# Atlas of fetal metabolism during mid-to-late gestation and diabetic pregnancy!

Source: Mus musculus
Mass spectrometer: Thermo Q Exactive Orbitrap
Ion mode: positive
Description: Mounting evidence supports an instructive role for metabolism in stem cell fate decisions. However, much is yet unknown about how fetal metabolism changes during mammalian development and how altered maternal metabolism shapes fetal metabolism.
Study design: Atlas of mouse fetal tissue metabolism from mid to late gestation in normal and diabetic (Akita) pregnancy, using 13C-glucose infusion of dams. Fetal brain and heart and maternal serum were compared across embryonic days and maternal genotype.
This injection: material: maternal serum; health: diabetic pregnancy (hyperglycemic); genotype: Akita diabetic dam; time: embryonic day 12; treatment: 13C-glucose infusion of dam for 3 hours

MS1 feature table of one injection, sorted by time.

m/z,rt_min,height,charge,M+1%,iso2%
328.9092,18.39,3.9e3,-,-,-
146.9799,18.45,7.7e3,-,-,-
95.0606,18.45,5.3e3,-,-,-
186.9113,18.45,5.2e3,-,-,-
164.1359,18.45,4.6e3,-,-,-
212.0517,18.52,1.1e4,-,-,-
284.9193,18.52,3.3e3,-,-,-
234.9170,18.58,1.2e4,-,-,-
84.0448,18.58,4.8e3,-,-,-
212.1028,18.64,1.9e4,-,-,-
228.9501,18.64,9.8e3,-,-,-
108.0809,18.64,4.1e3,-,-,-
258.9276,18.64,3.7e3,-,-,-
140.9711,18.69,2.7e4,-,-,-
422.8623,18.69,1.1e4,-,-,-
292.9070,18.69,6.3e3,-,-,-
198.1118,18.69,4.9e3,-,-,-
394.8728,18.82,4.2e3,-,-,-
274.9352,18.88,5.7e3,-,-,-
226.0971,18.88,4.6e3,-,-,-
198.1485,18.88,4.2e3,-,-,-
212.0837,18.93,3.1e4,-,-,-
212.1045,18.93,2.5e4,-,-,-
164.9296,18.93,1.9e4,-,-,-
191.1100,18.93,6.6e3,-,-,-
117.1387,18.93,4.8e3,-,-,-
151.0862,18.93,4.6e3,-,-,-
159.9953,18.93,4.4e3,-,-,-
340.0399,18.93,4.3e3,-,-,-
298.9209,18.93,4.1e3,-,-,-
362.8964,18.99,1.0e4,-,-,-
406.8859,18.99,9.1e3,-,-,-
262.9372,19.12,8.5e3,-,-,-
142.9477,19.18,3.2e4,-,-,-
212.0528,19.18,1.2e4,-,-,-
180.1013,19.18,5.0e3,-,-,-
134.0807,19.18,4.9e3,-,-,-
161.0497,19.18,4.7e3,-,-,-
143.0392,19.23,1.5e5,-,-,-
202.0680,19.23,2.2e4,-,-,-
